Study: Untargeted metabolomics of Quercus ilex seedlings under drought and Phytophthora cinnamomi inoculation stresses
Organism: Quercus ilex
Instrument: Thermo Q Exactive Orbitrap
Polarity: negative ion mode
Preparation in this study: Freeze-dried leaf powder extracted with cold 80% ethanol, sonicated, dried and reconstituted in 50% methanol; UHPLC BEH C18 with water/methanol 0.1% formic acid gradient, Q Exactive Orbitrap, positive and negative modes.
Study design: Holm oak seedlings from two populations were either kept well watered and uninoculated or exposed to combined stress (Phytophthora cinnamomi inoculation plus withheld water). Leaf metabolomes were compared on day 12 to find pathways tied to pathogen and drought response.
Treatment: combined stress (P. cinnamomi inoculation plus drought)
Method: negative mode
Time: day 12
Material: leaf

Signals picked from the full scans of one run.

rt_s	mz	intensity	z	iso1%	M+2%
413	493.2078	1.6e6	-	-	-
413	635.2528	7.7e5	1	25	-
413	405.2126	7.7e5	-	-	-
413	607.2004	7.1e5	-	-	-
413	241.1080	7.0e5	-	-	-
413	811.3181	5.1e5	1	40	-
413	385.1499	4.4e5	-	-	-
414	567.2654	2.7e6	1	26	38
414	583.2179	1.6e6	1	34	-
414	429.1529	1.5e6	-	-	-
414	367.1523	1.1e6	-	-	-
414	395.1473	9.9e5	-	-	-
414	387.1656	8.9e5	-	-	-
414	214.1447	7.1e5	-	-	-
414	331.1758	6.3e5	-	-	-
414	671.2923	5.8e5	-	-	-
414	669.2559	5.7e5	-	-	-
414	507.2251	5.2e5	-	-	-
414	567.1700	4.7e5	-	-	-
415	553.2286	3.1e6	1	27	-
415	112.9815	2.8e6	-	-	-
415	509.2234	1.9e6	-	-	-
415	645.2740	1.1e6	1	25	-
415	483.2085	1.0e6	1	28	-
415	537.2182	6.7e5	-	-	-
415	419.1922	5.9e5	-	-	-
415	563.2331	5.0e5	1	28	-
416	511.2156	4.2e6	1	23	-
416	577.2862	3.8e6	1	28	-
416	499.1812	1.6e6	1	26	-
416	565.2494	1.3e6	-	-	-
416	583.2395	1.2e6	1	22	-
416	625.2499	8.6e5	1	33	-
416	495.2443	7.8e5	1	25	-
416	559.2753	6.7e5	1	27	-
416	473.1821	6.7e5	-	-	-
416	541.2286	6.6e5	-	-	-
416	241.1445	6.3e5	-	-	-
416	579.2658	5.3e5	-	-	-
416	767.2707	4.5e5	1	46	-
416	601.2286	4.4e5	1	51	-
416	585.2547	3.3e6	1	32	-
416	609.1246	1.3e6	1	34	-
416	569.3538	1.2e6	1	40	-
416	553.2864	1.1e6	-	-	-
416	281.1029	9.0e5	-	-	-
416	515.1761	8.4e5	-	-	-
416	595.2009	8.2e5	-	-	-
416	595.2388	7.7e5	-	-	-
416	559.2014	4.8e5	-	-	-
417	481.2077	2.3e6	1	24	-
417	513.2312	2.1e6	1	29	-
417	529.1921	1.7e6	-	-	-
417	477.2340	1.7e6	-	-	-
417	489.1976	1.1e6	1	30	-
417	585.2184	1.1e6	-	-	-
417	571.2392	1.1e6	1	35	-
417	495.1872	9.9e5	1	23	-
417	293.0877	6.8e5	-	-	-
417	631.2020	6.0e5	1	36	-
418	489.1037	2.6e6	1	22	-
418	117.9286	1.9e6	-	-	-
418	551.2130	1.8e6	1	33	-
418	475.1243	1.2e6	-	-	-
418	535.2749	1.0e6	1	34	-
418	413.1814	9.2e5	-	-	-
418	455.2132	6.5e5	-	-	-
418	533.2227	5.6e5	-	-	-
418	683.2549	4.9e5	-	-	-
419	271.0611	3.7e6	-	-	-
419	653.2443	2.6e6	1	34	-
419	523.2182	2.5e6	1	30	-
419	535.2383	9.4e5	-	-	-
419	403.1396	9.2e5	-	-	-
419	531.2230	7.5e5	-	-	-
419	181.0869	7.3e5	-	-	-
419	440.3124	7.1e5	-	-	-
419	561.2546	5.9e5	-	-	-
419	637.2114	5.6e5	-	-	-
419	699.2506	5.1e5	-	-	-
419	569.2234	4.7e5	-	-	-
419	857.3230	4.4e5	-	-	-
420	443.1320	2.5e6	1	24	-
420	551.2706	2.3e6	1	34	-
420	509.1448	2.2e6	1	24	-
420	329.1391	1.8e6	-	-	-
420	539.1556	1.7e6	-	-	-
420	619.2586	9.4e5	-	-	-
420	435.2236	8.9e5	-	-	-
420	489.1767	7.5e5	-	-	-
420	509.2415	7.0e5	-	-	-
420	535.1815	6.2e5	-	-	-
420	419.1919	5.5e5	-	-	-
420	557.2598	5.5e5	-	-	-
420	603.2436	4.5e5	-	-	-
421	535.2024	1.5e6	1	25	-
421	589.2474	1.2e6	-	-	-
421	597.1798	1.1e6	-	-	-
421	551.1745	8.5e5	-	-	-
421	475.1818	5.5e5	-	-	-
